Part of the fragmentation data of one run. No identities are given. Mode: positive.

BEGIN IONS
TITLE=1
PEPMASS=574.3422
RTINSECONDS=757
149.0231 100
150.0266 7
179.1271 5
205.0856 33
206.0896 5
223.1410 8
244.2140 4
272.2449 4
279.1592 35
280.1618 8
296.1940 18
297.1977 4
301.1406 60
302.1444 10
437.2079 14
437.7105 6
END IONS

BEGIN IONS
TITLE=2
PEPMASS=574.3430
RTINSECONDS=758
95.0335 5
108.0415 4
149.0229 100
150.0253 6
179.1273 8
205.0857 42
223.1404 12
244.2143 9
272.2457 8
279.1591 32
280.1626 6
296.1942 35
297.1978 5
301.1407 100
302.1444 11
437.2089 6
END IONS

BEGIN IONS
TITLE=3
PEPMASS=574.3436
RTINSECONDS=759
95.0336 4
108.0409 5
149.0226 50
157.1456 5
179.1274 10
205.0861 17
211.1169 7
223.1413 15
244.2134 8
272.2458 9
279.1583 16
296.1941 38
297.1964 6
301.1409 100
302.1440 15
END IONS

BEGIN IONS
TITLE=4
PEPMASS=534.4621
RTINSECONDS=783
196.1332 24
214.1434 36
321.3268 93
322.3302 18
534.4622 100
END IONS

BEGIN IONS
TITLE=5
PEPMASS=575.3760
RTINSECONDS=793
157.1452 4
244.2148 10
272.2455 9
296.1962 6
297.2417 7
301.1408 19
517.3717 10
575.3770 100
END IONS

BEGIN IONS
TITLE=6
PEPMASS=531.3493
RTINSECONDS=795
473.3476 14
531.3498 100
END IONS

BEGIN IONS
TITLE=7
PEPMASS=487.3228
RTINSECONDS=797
429.3187 18
487.3228 100
END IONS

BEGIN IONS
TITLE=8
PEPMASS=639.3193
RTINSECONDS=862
83.0485 17
117.0093 16
133.1005 9
147.0198 9
179.0626 7
181.0253 59
197.0701 5
215.0820 6
223.1406 5
243.1503 11
296.1938 15
313.1188 14
321.0275 6
365.1938 21
369.1819 35
370.1857 6
377.0905 11
639.3204 100
END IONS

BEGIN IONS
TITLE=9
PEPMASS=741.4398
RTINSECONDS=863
212.1994 9
283.1207 5
336.1865 4
338.1623 23
341.1411 4
356.1730 77
357.1753 9
395.1889 6
486.2471 5
489.2225 4
596.3337 9
668.3907 6
741.4401 100
END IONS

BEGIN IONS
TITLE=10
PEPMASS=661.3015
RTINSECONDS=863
455.1362 21
456.1395 5
605.2396 15
606.2424 4
661.3019 100
END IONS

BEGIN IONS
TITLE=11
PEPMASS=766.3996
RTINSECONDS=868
95.0336 4
122.0580 3
127.1105 5
164.1039 9
178.1190 5
179.1284 6
192.1358 4
212.2019 5
220.1679 4
234.1826 16
250.1771 11
265.1885 17
266.1924 3
335.1153 4
379.1160 5
526.1946 8
764.4012 5
766.4002 100
END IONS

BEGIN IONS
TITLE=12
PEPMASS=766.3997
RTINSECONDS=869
127.1122 3
164.1042 7
178.1188 4
179.1280 6
192.1348 3
205.1309 4
212.2011 5
220.1669 6
234.1820 15
250.1774 8
265.1885 18
266.1951 4
268.0624 4
335.1158 5
379.1190 6
494.2037 4
526.1948 8
766.4011 100
END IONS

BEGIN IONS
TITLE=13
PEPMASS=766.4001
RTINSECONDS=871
95.0333 6
127.1111 4
164.1049 6
178.1195 4
179.1275 6
212.2020 7
220.1665 5
223.1431 4
234.1823 15
250.1782 9
265.1890 19
268.0599 4
335.1154 4
379.1155 5
526.1938 5
766.4007 100
END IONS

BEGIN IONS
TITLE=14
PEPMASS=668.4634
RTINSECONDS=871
95.0853 4
109.1006 4
119.0844 3
142.0261 100
143.0298 5
191.1792 7
632.4409 5
650.4521 66
651.4563 19
652.4578 4
668.4642 50
END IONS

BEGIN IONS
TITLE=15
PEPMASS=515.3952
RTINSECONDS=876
71.0855 5
85.1018 5
95.0847 8
112.0278 32
121.0339 5
131.0022 10
149.0120 5
223.0482 22
231.1429 33
240.1486 7
295.1939 9
313.2054 12
331.2152 12
350.2573 100
350.7591 34
351.2607 12
387.2430 16
515.3951 35
END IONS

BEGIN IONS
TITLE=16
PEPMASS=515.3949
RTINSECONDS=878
85.1012 7
95.0853 5
112.0278 36
121.0328 8
131.0019 13
149.0111 5
223.0490 24
231.1425 33
240.1491 7
295.1956 10
313.2052 15
331.2155 15
350.2574 100
350.7594 47
351.2596 12
387.2406 15
405.2557 5
515.3951 43
END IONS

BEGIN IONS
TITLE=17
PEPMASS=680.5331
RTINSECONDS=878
231.1426 10
350.2578 52
350.7592 23
351.2608 6
353.2657 100
354.2691 23
515.3958 26
515.8970 16
516.3992 6
END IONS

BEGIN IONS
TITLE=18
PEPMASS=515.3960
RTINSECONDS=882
71.0855 5
85.1008 6
112.0276 35
121.0331 5
131.0011 15
149.0125 7
223.0483 20
231.1424 40
240.1487 7
295.1952 12
313.2054 14
331.2158 13
350.2569 100
350.7596 47
351.2602 8
359.2596 5
387.2423 13
515.3950 41
END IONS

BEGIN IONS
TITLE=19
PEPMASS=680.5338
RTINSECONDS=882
231.1424 10
350.2574 50
350.7591 23
351.2607 5
353.2654 100
354.2690 22
515.3952 25
515.8970 16
516.3988 6
END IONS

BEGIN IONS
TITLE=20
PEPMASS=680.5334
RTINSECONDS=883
115.0863 4
231.1425 10
350.2578 54
350.7600 22
351.2609 5
353.2660 100
354.2695 23
515.3961 27
515.8977 16
516.3987 6
END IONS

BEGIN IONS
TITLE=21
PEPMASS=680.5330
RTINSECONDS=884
115.0861 4
231.1426 10
350.2575 48
350.7591 21
351.2607 5
353.2655 100
354.2691 21
515.3956 25
515.8972 15
516.3986 5
END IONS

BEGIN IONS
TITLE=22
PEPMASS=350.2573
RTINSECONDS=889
81.0686 12
95.0849 19
109.1005 11
112.0276 13
123.1164 10
131.0009 35
149.0128 15
231.1415 13
239.2371 12
313.2053 14
313.2754 17
331.2150 18
335.2943 27
350.2576 100
END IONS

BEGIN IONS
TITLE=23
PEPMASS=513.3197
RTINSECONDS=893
109.0997 5
121.0995 7
197.0802 100
198.0854 8
235.0973 11
237.1109 8
263.1279 9
350.2554 12
513.3190 21
END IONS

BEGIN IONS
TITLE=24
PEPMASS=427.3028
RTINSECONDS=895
102.0901 4
123.1164 7
145.0490 4
202.1085 6
311.2961 5
326.2679 6
326.7698 4
427.3025 100
END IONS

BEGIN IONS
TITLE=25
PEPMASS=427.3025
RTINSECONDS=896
81.0702 4
102.0906 6
123.1162 5
145.0502 7
202.1076 13
311.2933 7
326.2682 10
326.7711 9
427.3026 100
END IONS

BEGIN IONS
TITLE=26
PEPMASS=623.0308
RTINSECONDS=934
115.0864 36
125.9909 11
269.9340 12
289.9421 17
329.9589 11
331.9530 27
351.9629 16
353.9532 14
393.9701 39
413.9769 24
415.9731 20
455.9840 23
475.9921 25
477.9901 37
540.0059 74
541.0098 11
558.0176 30
623.0316 100
END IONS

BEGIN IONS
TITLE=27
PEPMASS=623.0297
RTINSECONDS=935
115.0872 29
287.9488 11
289.9445 11
291.9391 12
331.9538 29
351.9603 16
353.9552 14
373.9664 11
393.9705 41
413.9762 21
415.9717 24
455.9879 25
457.9820 13
475.9932 34
477.9896 43
540.0062 72
558.0175 29
623.0310 100
END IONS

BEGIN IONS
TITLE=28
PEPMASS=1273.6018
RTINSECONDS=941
581.2427 14
582.2468 4
637.3052 100
638.3086 34
639.3123 7
1273.6018 45
END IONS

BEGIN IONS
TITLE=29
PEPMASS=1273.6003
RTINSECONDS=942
581.2428 14
582.2457 4
637.3055 100
638.3087 34
639.3121 6
1273.6025 38
END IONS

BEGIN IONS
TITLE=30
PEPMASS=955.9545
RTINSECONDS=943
393.0869 3
525.1820 9
581.2460 62
582.2492 30
583.2509 6
637.3069 100
638.3124 58
639.3140 14
END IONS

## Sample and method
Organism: Burkholderia cenocepacia
MS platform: impact II
Extract: ethyl acetate
Genotype: hmgA mutant (pyomelanin-producing)
Medium: M9 minimal medium
Method: positive mode, impact II
Strain: K56-2
Project: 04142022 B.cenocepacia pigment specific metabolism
